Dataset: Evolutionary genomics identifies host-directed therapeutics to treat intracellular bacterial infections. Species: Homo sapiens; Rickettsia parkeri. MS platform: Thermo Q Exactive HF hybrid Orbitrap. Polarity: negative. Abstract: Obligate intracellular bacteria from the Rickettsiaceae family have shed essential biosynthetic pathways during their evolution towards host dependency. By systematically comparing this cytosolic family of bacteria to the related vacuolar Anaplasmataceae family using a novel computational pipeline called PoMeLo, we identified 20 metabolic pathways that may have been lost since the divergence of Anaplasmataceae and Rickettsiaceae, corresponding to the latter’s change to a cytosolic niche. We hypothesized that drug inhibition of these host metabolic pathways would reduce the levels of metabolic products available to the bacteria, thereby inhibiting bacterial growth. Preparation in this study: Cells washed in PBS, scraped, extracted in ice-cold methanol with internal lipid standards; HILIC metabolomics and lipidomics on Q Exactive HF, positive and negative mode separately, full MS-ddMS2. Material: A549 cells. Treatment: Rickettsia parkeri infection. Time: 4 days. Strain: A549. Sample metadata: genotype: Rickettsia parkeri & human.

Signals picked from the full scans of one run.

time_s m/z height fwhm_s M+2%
295 110.0246 2.0e5 13 -
295 200.0564 1.2e5 14 -
295 360.9979 1.1e5 8 -
295 308.0626 1.1e5 16 -
296 61.9883 1.1e6 2 -
296 189.9315 1.5e5 51 -
296 328.0787 1.1e5 9 -
296 136.0282 3.2e5 15 -
296 181.0366 2.4e5 14 -
296 93.0079 1.9e5 121 -
297 388.9926 1.8e5 15 -
297 180.0157 7.2e5 5 10
297 111.0197 4.9e5 4 -
297 424.0855 4.3e5 5 -
297 342.9870 4.0e5 16 -
297 92.0254 2.6e5 15 -
297 234.9559 2.3e5 16 -
297 60.7659 1.5e5 14 -
297 383.0768 1.4e5 10 -
297 341.0391 1.3e5 14 -
297 371.0708 1.3e5 16 -
297 244.0593 1.2e5 4 -
297 72.2674 1.2e5 16 -
297 60.7669 1.0e5 16 -
297 132.0487 3.8e5 4 -
297 139.0069 2.8e5 18 -
297 311.0498 2.4e5 16 -
297 379.1008 2.3e5 4 -
297 78.0241 1.3e5 15 -
297 334.0974 1.1e5 12 -
298 87.0087 1.1e6 3 -
298 298.8071 2.3e5 58 -
298 389.0614 2.0e5 16 -
298 171.0077 1.8e5 17 -
298 412.0199 1.6e5 16 -
298 126.9049 1.1e6 5 -
298 329.0851 7.7e5 17 -
298 747.5666 6.7e5 9 11
298 266.0894 5.0e5 16 -
298 94.9950 4.3e5 23 -
298 339.0644 3.7e5 13 -
298 358.0588 2.2e5 17 -
298 421.0676 1.1e5 17 -
298 78.0256 1.1e5 15 -
299 135.0029 3.1e5 6 -
299 243.1349 1.1e5 5 -
299 366.0141 2.2e5 14 -
300 483.2729 1.2e5 9 -
300 126.9049 1.1e6 5 -
300 354.1056 5.9e5 7 -
300 380.0824 3.4e5 14 -
300 314.1002 2.4e5 14 -
300 91.0000 1.0e5 2 -
303 257.8192 2.1e5 5 -
303 255.8222 2.1e5 5 -
303 195.8108 1.4e5 4 -
304 61.9882 1.2e6 4 -
304 132.8678 5.2e5 7 -
304 94.9950 4.6e5 4 -
304 134.8651 3.9e5 6 -
304 197.8078 1.7e5 5 -
304 136.8630 1.5e5 8 -
304 212.8813 1.3e5 4 -
304 187.8609 6.0e5 4 -
304 164.8360 4.3e5 5 -
304 189.8580 3.5e5 4 -
304 214.8791 1.1e5 4 -
305 170.8708 1.5e5 5 -
305 229.0483 1.5e5 6 -
306 126.9049 1.0e6 2 -
308 126.9049 1.1e6 4 -
308 162.0229 1.1e5 13 -
308 211.0934 1.1e5 8 -
309 294.0282 2.2e5 8 -
309 239.0772 1.0e6 10 -
309 238.1296 1.3e5 7 -
310 464.3148 1.3e5 9 -
310 184.0745 5.8e5 8 38
311 126.9049 1.1e6 2 -
311 236.1139 1.0e6 8 -
311 524.3359 1.7e5 9 -
311 492.3141 1.4e5 5 -
311 196.1072 1.2e5 7 -
311 91.0189 2.1e5 4 -
312 195.1066 9.7e5 7 -
312 566.3467 8.5e5 18 -
312 338.1391 1.3e5 7 -
312 241.1193 3.4e5 8 -
312 90.9869 1.4e5 1 -
312 237.1173 1.1e5 6 -
313 154.9961 2.1e5 17 -
313 194.1555 1.1e5 5 -
314 278.1245 3.2e5 6 -
314 226.0851 1.5e5 11 -
315 747.5669 6.0e5 4 12
315 248.5817 1.9e5 12 -
315 281.0878 1.3e5 6 -
315 253.1041 1.2e5 10 -
316 538.3154 9.9e5 8 -
316 279.1273 1.8e5 3 -
316 462.2993 1.4e5 8 -
316 331.0784 1.0e5 6 -
317 222.9102 1.6e5 9 -
318 248.0800 6.7e5 13 -
318 568.3628 4.8e5 7 -
318 497.1676 3.9e5 11 -
318 212.8814 3.5e5 7 -
318 232.9390 3.2e5 12 -
318 274.1119 2.6e5 8 -
318 197.0068 1.4e5 8 -
318 274.9497 1.2e5 6 -
319 500.2786 1.3e5 8 -
319 264.9208 1.0e5 7 -
319 227.9368 1.0e5 7 -
319 436.2834 9.4e5 8 -
319 573.3906 7.5e5 7 6
319 214.8785 2.1e5 8 -
319 241.0723 1.6e5 12 -
320 90.9882 2.4e5 5 -
321 61.9882 1.1e6 11 -
321 317.1176 1.4e5 17 -
321 119.0349 1.1e5 15 -
322 530.3026 1.5e5 6 29
323 552.3675 1.9e5 6 -
323 87.0233 1.4e5 5 -
323 277.1404 1.0e5 4 -
325 126.9049 1.0e6 12 -
325 225.0106 7.1e5 9 -
325 480.3098 4.8e5 8 -
325 252.0296 3.8e5 8 -
325 143.0461 3.1e5 9 -
325 527.3550 3.0e5 5 -
325 303.0269 2.7e5 9 -
325 199.8050 1.6e5 19 -
325 450.2629 1.3e5 7 -
325 407.2205 1.1e5 8 -
325 61.9882 1.1e6 3 -
325 380.0787 1.5e5 7 -
325 360.2392 1.2e5 3 -
326 140.9860 1.9e5 50 -
326 526.3517 1.0e6 6 -
326 288.9588 3.9e5 11 -
326 401.0570 1.1e5 8 -
326 90.9882 2.2e5 6 -
326 278.9299 1.9e5 11 -
326 111.0563 1.9e5 8 -
327 379.0752 1.1e6 7 -
327 478.2941 3.2e5 8 -
327 227.0076 2.5e5 9 -
327 313.8989 2.0e5 8 -
327 316.9040 1.8e5 9 -
327 485.3380 1.6e5 6 -
327 315.8957 1.4e5 8 -
327 329.9620 1.0e5 10 -
327 189.0818 1.8e5 10 -
328 61.9882 1.1e6 3 -
328 314.9068 2.8e5 9 -
328 287.0106 1.0e5 10 -
328 512.2995 2.8e5 7 -
328 568.3628 2.3e5 3 -
328 257.0214 2.2e5 12 -
328 246.9926 1.4e5 12 -
329 573.3906 3.4e5 3 -
329 566.3468 2.7e5 4 -
330 197.8078 3.5e5 19 -
330 195.8108 2.6e5 18 -
330 483.2731 1.2e5 5 -
331 341.0673 2.7e5 6 -
332 540.3311 9.1e5 4 7
333 187.8610 9.7e5 26 -
333 61.9882 1.1e6 5 -
333 452.2786 2.4e5 8 -
334 438.2996 1.6e5 8 -
334 126.8809 1.2e5 11 -
334 141.8679 1.0e5 24 -
334 248.0800 6.2e5 4 -
334 189.8580 6.1e5 25 -
334 526.3517 3.6e5 4 -
334 170.8707 2.2e5 32 -
334 464.3148 1.7e5 3 -
335 497.1676 4.1e5 4 7
336 170.9968 1.5e5 14 -
336 462.2994 1.2e5 3 -
336 527.3551 1.1e5 4 -
336 126.8809 1.1e5 5 -
336 512.2996 1.0e5 4 -
336 296.9564 1.1e5 7 -
337 61.9882 1.2e6 3 -
337 265.0190 1.5e5 10 -
338 214.0218 2.2e5 10 -
338 500.2786 1.0e5 3 -
338 436.2834 8.1e5 3 -
338 424.1550 1.1e5 3 -
339 241.0723 1.4e5 4 -
339 344.0671 1.5e5 4 -
340 116.9285 4.7e5 39 -
341 277.1557 2.5e5 5 -
341 885.5507 2.8e5 10 -
341 883.5350 1.4e5 10 -
342 114.0559 3.5e5 8 -
